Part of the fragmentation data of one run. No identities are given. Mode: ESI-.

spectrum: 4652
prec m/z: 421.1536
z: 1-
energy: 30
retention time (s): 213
#mz	norm. int. (%)
411.6522	14.84
361.1331	73.24
246.7496	16.42
59.0139	100.00

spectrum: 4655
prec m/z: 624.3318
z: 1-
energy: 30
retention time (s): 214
#mz	norm. int. (%)
301.2182	100.00
136.1692	23.95
119.1284	28.52
99.9029	24.04
79.1065	25.78
75.8993	22.11

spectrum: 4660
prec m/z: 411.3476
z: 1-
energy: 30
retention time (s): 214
#mz	norm. int. (%)
393.3395	77.11
365.3022	66.46
279.3153	68.36
74.0831	63.99
59.0139	100.00

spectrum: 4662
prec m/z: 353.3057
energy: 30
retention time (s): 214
#mz	norm. int. (%)
353.3109	100.00
176.4963	10.82
174.6528	10.93
164.3132	10.29
91.8367	9.96
83.4202	13.49
82.7421	11.13
61.9791	10.51
60.4450	11.68
52.4394	12.83

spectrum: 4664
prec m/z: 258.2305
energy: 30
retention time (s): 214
#mz	norm. int. (%)
258.2327	76.32
189.8490	37.96
87.0092	100.00
59.0138	85.25

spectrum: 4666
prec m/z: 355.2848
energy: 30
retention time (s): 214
#mz	norm. int. (%)
316.2504	92.60
297.2451	100.00
282.1971	76.61
59.0140	70.45

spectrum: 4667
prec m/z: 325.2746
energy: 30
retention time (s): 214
#mz	norm. int. (%)
79.7475	100.00
67.7216	83.36
66.1956	83.41
59.0956	97.00
53.0347	92.92

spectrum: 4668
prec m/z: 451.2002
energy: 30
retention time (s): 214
#mz	norm. int. (%)
391.1781	52.20
285.7731	7.34
219.0514	100.00
178.1337	8.42
168.9710	8.09
59.0139	8.54

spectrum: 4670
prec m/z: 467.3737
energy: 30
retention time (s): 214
#mz	norm. int. (%)
467.3751	43.46
464.6679	4.50
270.2520	100.00
269.2481	35.79
196.0383	11.89
117.0261	4.57
99.0457	5.40
98.9743	4.75
64.9024	4.50
61.9885	5.06
59.0140	7.73

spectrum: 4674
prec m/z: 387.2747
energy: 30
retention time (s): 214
#mz	norm. int. (%)
311.7503	14.93
87.0088	22.57
61.9884	49.88
59.0137	100.00

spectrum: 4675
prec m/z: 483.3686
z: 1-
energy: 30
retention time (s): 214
#mz	norm. int. (%)
483.3751	100.00
100.9337	45.80
69.0941	25.00
59.0137	67.92

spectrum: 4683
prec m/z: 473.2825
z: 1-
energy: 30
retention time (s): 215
#mz	norm. int. (%)
473.2825	100.00
292.2916	1.67
273.3437	2.21
261.8286	1.82
129.0551	1.89
59.0138	7.57

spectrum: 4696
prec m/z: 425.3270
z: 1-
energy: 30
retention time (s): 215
#mz	norm. int. (%)
423.6205	34.37
157.6960	34.03
114.9532	31.63
111.7392	30.87
110.4653	30.43
59.0138	100.00
57.6449	35.57
53.5633	33.78
52.5822	28.99

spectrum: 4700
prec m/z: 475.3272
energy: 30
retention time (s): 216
#mz	norm. int. (%)
471.3665	28.64
143.0714	36.50
97.0657	36.23
61.9881	30.52
61.8935	26.54
59.0138	100.00

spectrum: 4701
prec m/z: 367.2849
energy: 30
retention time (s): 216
#mz	norm. int. (%)
323.2578	100.00
132.9207	74.56
73.0280	79.21
63.9686	81.64

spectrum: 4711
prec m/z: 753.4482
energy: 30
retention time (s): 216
#mz	norm. int. (%)
301.2173	100.00
257.2288	20.75
200.8174	12.50
160.9567	10.33
110.9853	14.14
104.0149	11.87

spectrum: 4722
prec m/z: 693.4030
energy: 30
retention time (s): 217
#mz	norm. int. (%)
391.1787	21.29
301.2171	100.00
257.2275	23.21
219.0524	45.56
144.0753	9.14
108.0245	8.28
99.0453	8.78

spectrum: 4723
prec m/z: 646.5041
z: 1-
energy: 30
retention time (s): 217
#mz	norm. int. (%)
302.2206	6.33
301.2173	100.00
301.1718	2.87
257.2270	18.98
203.1794	3.53

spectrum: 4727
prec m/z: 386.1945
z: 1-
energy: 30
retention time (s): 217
#mz	norm. int. (%)
229.7820	9.58
121.0695	8.88
77.0899	9.91
61.9883	100.00

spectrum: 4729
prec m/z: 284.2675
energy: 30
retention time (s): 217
#mz	norm. int. (%)
284.2682	100.00
267.1961	10.35
265.2945	8.31
225.0285	8.78
78.0574	8.19
59.0139	11.25

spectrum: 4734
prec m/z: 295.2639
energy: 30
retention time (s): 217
#mz	norm. int. (%)
295.2649	100.00
137.8604	10.70
124.8876	8.87
68.9092	8.67

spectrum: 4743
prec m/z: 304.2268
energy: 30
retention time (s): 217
#mz	norm. int. (%)
304.2279	100.00
142.0207	25.90
105.8463	26.90
59.0137	29.76

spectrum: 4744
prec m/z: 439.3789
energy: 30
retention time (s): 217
#mz	norm. int. (%)
439.3836	100.00
395.2947	40.87
381.3373	17.69
301.2180	25.10
285.2991	13.59
61.9881	20.43
59.0136	22.51

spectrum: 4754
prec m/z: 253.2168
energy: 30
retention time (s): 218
#mz	norm. int. (%)
253.2167	100.00
230.8784	6.97
209.1548	53.81

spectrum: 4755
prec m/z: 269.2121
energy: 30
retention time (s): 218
#mz	norm. int. (%)
269.2127	100.00
72.9936	10.11

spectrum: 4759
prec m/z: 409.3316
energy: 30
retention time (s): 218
#mz	norm. int. (%)
409.3355	100.00
398.0419	9.47
143.1654	9.53
116.9361	9.19
62.9520	9.42

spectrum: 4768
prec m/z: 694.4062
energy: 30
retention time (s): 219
#mz	norm. int. (%)
653.3033	80.71
607.3405	81.59
519.7819	78.96
508.2843	88.53
326.9693	71.29
301.2193	100.00
239.1911	85.11
201.1362	64.26

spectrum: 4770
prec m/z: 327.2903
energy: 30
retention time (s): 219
#mz	norm. int. (%)
309.2431	99.30
239.8261	46.22
87.0090	45.45
75.0089	57.62
59.0139	100.00

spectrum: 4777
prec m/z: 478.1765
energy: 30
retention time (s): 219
#mz	norm. int. (%)
380.0713	20.42
301.2175	33.47
281.2495	100.00
86.8805	15.67
61.9882	30.74
59.0140	35.28

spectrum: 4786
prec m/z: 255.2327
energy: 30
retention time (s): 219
#mz	norm. int. (%)
255.2586	1.61
255.2325	100.00
255.1979	8.36
255.1624	0.67
255.1230	0.68

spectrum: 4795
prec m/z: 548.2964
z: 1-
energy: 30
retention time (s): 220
#mz	norm. int. (%)
466.2950	50.63
309.8049	6.30
269.2484	100.00
196.0376	9.37
89.8915	5.44

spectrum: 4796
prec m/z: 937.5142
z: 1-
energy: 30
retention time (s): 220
#mz	norm. int. (%)
631.1363	9.16
301.2173	100.00
257.2277	16.09
224.2560	8.26
223.9338	8.24

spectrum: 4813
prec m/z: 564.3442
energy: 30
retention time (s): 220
#mz	norm. int. (%)
564.3435	100.00
269.2489	4.53
257.7824	4.15
115.0400	6.60
61.9884	5.28

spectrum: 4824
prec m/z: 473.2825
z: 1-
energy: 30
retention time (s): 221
#mz	norm. int. (%)
473.2823	100.00
435.3820	2.03
286.2448	2.21
87.0091	2.40
59.0138	8.17

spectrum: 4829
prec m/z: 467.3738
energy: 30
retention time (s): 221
#mz	norm. int. (%)
467.3752	38.99
449.3625	5.22
270.2518	100.00
270.2147	4.48
269.2489	35.42
243.2113	2.98
225.2165	3.10
197.0425	3.38
196.0384	12.56
121.0296	3.66
71.0824	3.32
61.9882	3.53
59.0138	6.17
51.9308	3.70

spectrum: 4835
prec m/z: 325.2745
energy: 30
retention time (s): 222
#mz	norm. int. (%)
325.2772	100.00
281.2478	13.84
281.2113	14.92

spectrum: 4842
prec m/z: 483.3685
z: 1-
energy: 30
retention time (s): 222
#mz	norm. int. (%)
483.3741	100.00
330.0295	34.84
89.0865	29.88
59.0139	60.45

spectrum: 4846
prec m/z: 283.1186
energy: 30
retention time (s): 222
#mz	norm. int. (%)
283.1213	100.00
228.7528	76.21

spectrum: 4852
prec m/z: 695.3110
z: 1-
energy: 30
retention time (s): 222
#mz	norm. int. (%)
695.3119	100.00
653.2992	3.70
427.1908	0.53
91.0320	0.51
78.9589	0.96

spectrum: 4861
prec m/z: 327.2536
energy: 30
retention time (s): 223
#mz	norm. int. (%)
327.2513	100.00
309.2444	31.84
270.3102	11.17
165.1528	10.14
113.0618	15.55
102.0901	8.66
59.0138	23.93

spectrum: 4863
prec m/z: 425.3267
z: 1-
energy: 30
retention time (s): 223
#mz	norm. int. (%)
345.0088	70.60
225.0076	70.40
177.7934	57.27
88.9121	59.61
59.0139	100.00

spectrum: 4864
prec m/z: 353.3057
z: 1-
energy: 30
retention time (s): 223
#mz	norm. int. (%)
353.3102	100.00
231.8704	10.33
217.2061	7.93
98.8950	8.71

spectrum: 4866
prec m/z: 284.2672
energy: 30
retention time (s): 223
#mz	norm. int. (%)
284.2675	100.00
102.9090	8.34
59.0137	10.11

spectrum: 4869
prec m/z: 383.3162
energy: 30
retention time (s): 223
#mz	norm. int. (%)
383.3186	95.26
301.2173	100.00
59.0138	45.07

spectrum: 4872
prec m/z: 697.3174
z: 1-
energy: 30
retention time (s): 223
#mz	norm. int. (%)
353.6407	100.00
286.3032	82.86
162.5992	89.75
127.9933	76.42
119.2276	79.74
109.5806	89.99
95.3424	71.78
94.2402	81.15

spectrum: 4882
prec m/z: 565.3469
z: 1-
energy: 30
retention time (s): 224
#mz	norm. int. (%)
565.3474	100.00
514.8976	34.43
430.7442	31.55
374.2458	33.07
77.9072	34.30
61.9885	33.89

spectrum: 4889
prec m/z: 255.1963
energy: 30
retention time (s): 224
#mz	norm. int. (%)
255.2327	100.00
255.1991	5.62
255.1624	0.64

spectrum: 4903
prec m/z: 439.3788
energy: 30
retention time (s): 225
#mz	norm. int. (%)
407.4574	56.08
381.3391	100.00
83.0578	47.10
59.0140	69.08

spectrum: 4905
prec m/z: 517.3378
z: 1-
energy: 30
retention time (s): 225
#mz	norm. int. (%)
430.5701	8.78
277.2190	12.24
129.8957	9.22
114.7758	8.49
106.8163	8.72
71.4691	7.89
59.0138	100.00
57.2264	8.98
55.1075	8.86

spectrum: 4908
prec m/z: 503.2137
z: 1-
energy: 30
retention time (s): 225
#mz	norm. int. (%)
503.2143	100.00
419.1200	3.64
204.9256	3.14
121.9463	2.88
121.8981	3.26
59.0137	5.52
55.9782	3.46
55.9131	5.57

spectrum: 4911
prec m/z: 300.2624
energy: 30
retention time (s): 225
#mz	norm. int. (%)
300.2637	100.00
257.2305	39.26
59.0138	83.94
57.0869	26.46

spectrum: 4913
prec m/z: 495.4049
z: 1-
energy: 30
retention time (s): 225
#mz	norm. int. (%)
495.4055	100.00
422.5019	18.25
283.7000	19.51
255.2338	19.56
151.0275	16.11
124.0956	18.68
59.0139	39.97

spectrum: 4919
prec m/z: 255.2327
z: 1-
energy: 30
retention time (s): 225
#mz	norm. int. (%)
255.3030	0.67
255.2866	0.61
255.2327	100.00
255.1992	5.26
255.1613	0.87

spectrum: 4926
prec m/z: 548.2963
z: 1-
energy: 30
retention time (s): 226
#mz	norm. int. (%)
466.2925	42.70
283.2649	43.24
269.2487	100.00
196.0387	13.98
61.9882	15.32

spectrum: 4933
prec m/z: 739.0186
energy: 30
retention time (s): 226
#mz	norm. int. (%)
619.9967	35.91
391.0004	47.92
389.2427	42.43
329.3738	38.75
282.2918	45.83
275.8325	36.11
266.9875	100.00
257.1110	36.30
115.0405	75.54
107.0613	39.18

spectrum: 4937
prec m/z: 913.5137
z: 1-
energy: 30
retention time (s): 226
#mz	norm. int. (%)
913.5145	11.69
277.2173	100.00
248.5517	4.68
156.2652	5.08
97.0665	4.93

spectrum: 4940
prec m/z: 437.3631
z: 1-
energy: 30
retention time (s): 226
#mz	norm. int. (%)
437.3662	100.00
407.9456	12.63
283.2626	13.42
272.9198	10.31
243.9913	9.88

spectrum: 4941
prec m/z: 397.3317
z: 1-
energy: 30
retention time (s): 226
#mz	norm. int. (%)
397.3296	100.00
247.2124	15.22
87.0088	26.32
75.1034	15.30
66.0413	14.00
65.0830	13.84
59.0137	26.81

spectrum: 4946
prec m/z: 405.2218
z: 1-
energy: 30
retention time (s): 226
#mz	norm. int. (%)
368.0212	55.96
178.1746	67.82
61.9885	59.81
59.0137	100.00

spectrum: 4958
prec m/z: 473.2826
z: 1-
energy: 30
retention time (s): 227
#mz	norm. int. (%)
473.2823	100.00
298.4023	2.80
155.3492	2.54
76.3170	2.46
64.6726	2.43
63.2523	2.71
59.0137	14.11
52.5873	6.54

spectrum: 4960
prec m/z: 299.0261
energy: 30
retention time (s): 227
#mz	norm. int. (%)
299.0253	100.00
282.9963	43.32
253.2551	29.11
250.1921	21.91
217.0040	25.92
156.8621	19.96
129.0553	24.87
87.0088	42.57
59.0137	60.24

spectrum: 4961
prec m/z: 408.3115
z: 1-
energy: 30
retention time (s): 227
#mz	norm. int. (%)
343.2367	40.67
305.8021	41.38
142.1580	42.48
59.0138	100.00

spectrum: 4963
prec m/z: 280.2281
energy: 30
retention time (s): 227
#mz	norm. int. (%)
280.2298	100.00
252.2342	14.10
125.9631	9.77
100.8931	10.29
96.9787	11.53

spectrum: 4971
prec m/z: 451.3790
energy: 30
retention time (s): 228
#mz	norm. int. (%)
451.3839	100.00
291.0917	13.84
261.1790	9.13
260.2128	8.59
236.0645	8.62
98.9714	9.31
61.9883	24.98
59.0140	8.77

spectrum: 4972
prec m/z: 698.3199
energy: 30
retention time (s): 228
#mz	norm. int. (%)
698.3168	100.00
676.6627	59.33
214.6026	56.05

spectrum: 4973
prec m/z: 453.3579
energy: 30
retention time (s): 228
#mz	norm. int. (%)
453.3618	100.00
442.2649	21.94
317.2003	25.51
277.2192	30.20
211.8680	26.22
125.0874	25.15
59.0140	52.25
57.0345	26.49

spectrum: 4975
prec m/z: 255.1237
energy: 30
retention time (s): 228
#mz	norm. int. (%)
255.2326	100.00
255.1991	5.19
255.1609	1.06

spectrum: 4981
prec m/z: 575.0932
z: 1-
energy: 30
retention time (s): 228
#mz	norm. int. (%)
439.7700	8.84
435.5201	9.02
353.0355	46.19
295.2646	22.61
284.9747	100.00
155.8952	8.78
128.9061	8.22
60.9973	8.32

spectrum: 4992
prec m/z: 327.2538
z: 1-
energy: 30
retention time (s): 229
#mz	norm. int. (%)
327.2511	100.00
309.2441	21.30
87.0459	11.02
59.0846	13.27
59.0138	33.67

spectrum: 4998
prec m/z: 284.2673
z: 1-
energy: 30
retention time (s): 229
#mz	norm. int. (%)
284.2677	100.00
263.8783	8.26

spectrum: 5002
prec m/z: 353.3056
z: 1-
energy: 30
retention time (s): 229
#mz	norm. int. (%)
353.3089	100.00
220.9355	7.31
190.0053	8.22
107.0901	8.74
101.9513	9.79
89.9119	8.15
75.0085	10.72
59.0136	9.67

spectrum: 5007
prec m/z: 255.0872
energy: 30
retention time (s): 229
#mz	norm. int. (%)
255.2327	100.00
255.2005	4.21

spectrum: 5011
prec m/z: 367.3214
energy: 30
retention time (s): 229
#mz	norm. int. (%)
204.0295	96.20
160.0981	89.77
63.9506	100.00

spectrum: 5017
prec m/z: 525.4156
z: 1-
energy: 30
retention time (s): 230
#mz	norm. int. (%)
525.4199	100.00
442.8599	20.43
380.7303	25.20
233.7907	20.73
91.0482	19.95
59.0140	50.34

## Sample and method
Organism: Caenorhabditis elegans
MS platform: Thermo Orbitrap ID-X Tribrid
Study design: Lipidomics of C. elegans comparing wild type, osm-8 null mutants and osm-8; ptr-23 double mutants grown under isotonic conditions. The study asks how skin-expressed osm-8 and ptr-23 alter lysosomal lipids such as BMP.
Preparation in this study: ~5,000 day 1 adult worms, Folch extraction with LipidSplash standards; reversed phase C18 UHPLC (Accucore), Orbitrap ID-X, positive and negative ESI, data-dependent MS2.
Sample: time: day 1 adult; genotype: wild type; material: whole worms (day 1 adults); medium: NGM plates with OP50, 51 mM NaCl; method: negative mode lipidomics, C18
Data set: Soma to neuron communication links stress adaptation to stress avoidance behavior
